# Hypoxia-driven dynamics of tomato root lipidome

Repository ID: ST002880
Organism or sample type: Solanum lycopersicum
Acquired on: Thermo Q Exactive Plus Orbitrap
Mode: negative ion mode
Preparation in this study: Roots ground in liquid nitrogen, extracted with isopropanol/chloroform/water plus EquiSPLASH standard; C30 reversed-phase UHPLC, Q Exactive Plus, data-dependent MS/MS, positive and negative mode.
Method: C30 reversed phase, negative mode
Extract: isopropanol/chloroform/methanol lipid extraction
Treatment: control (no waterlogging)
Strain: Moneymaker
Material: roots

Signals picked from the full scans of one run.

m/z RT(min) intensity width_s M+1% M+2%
150.9335 23.86 6.1e4 54 - -
101.9324 23.89 6.0e5 19 8 -
113.0230 23.89 2.8e5 6 - -
112.9801 23.89 2.4e5 11 - -
112.9446 23.89 1.8e5 10 - -
190.8877 23.89 1.6e5 22 - -
102.9306 23.89 1.4e5 22 - -
384.2630 23.89 1.4e5 30 - -
157.9000 23.89 1.3e5 22 - -
912.6704 23.89 1.3e5 8 54 -
160.8917 23.89 1.2e5 24 - -
128.9274 23.89 1.2e5 22 - -
115.8784 23.89 1.1e5 19 - -
115.9592 23.89 1.0e5 6 - -
116.9678 23.89 7.3e4 8 - -
335.8563 23.89 7.0e4 19 - -
116.8859 23.89 6.9e4 26 - -
180.8832 23.89 6.2e4 21 - -
114.9328 23.92 6.2e5 24 - -
136.8905 23.92 2.1e5 19 - -
437.2060 23.92 2.0e5 22 25 -
433.3690 23.92 1.3e5 29 33 -
218.8775 23.92 1.1e5 22 - -
160.9901 23.92 1.1e5 21 - -
159.0393 23.92 1.0e5 19 - -
161.8930 23.92 7.3e4 24 - -
222.8779 23.94 3.5e5 22 - -
838.6240 23.94 3.3e5 8 61 18
216.8792 23.94 2.2e5 22 - -
162.8925 23.94 1.7e5 24 - -
176.9125 23.94 1.1e5 21 - -
256.9063 23.94 9.7e4 18 - -
144.9587 23.94 7.6e4 21 - -
116.9315 23.94 7.6e4 22 - -
115.9406 23.94 7.3e4 21 - -
416.2275 23.94 6.2e4 28 - -
193.9307 23.94 5.9e4 31 - -
100.9246 23.97 4.0e5 16 - -
792.6341 23.97 3.0e5 8 51 -
112.9803 23.97 2.4e5 24 - -
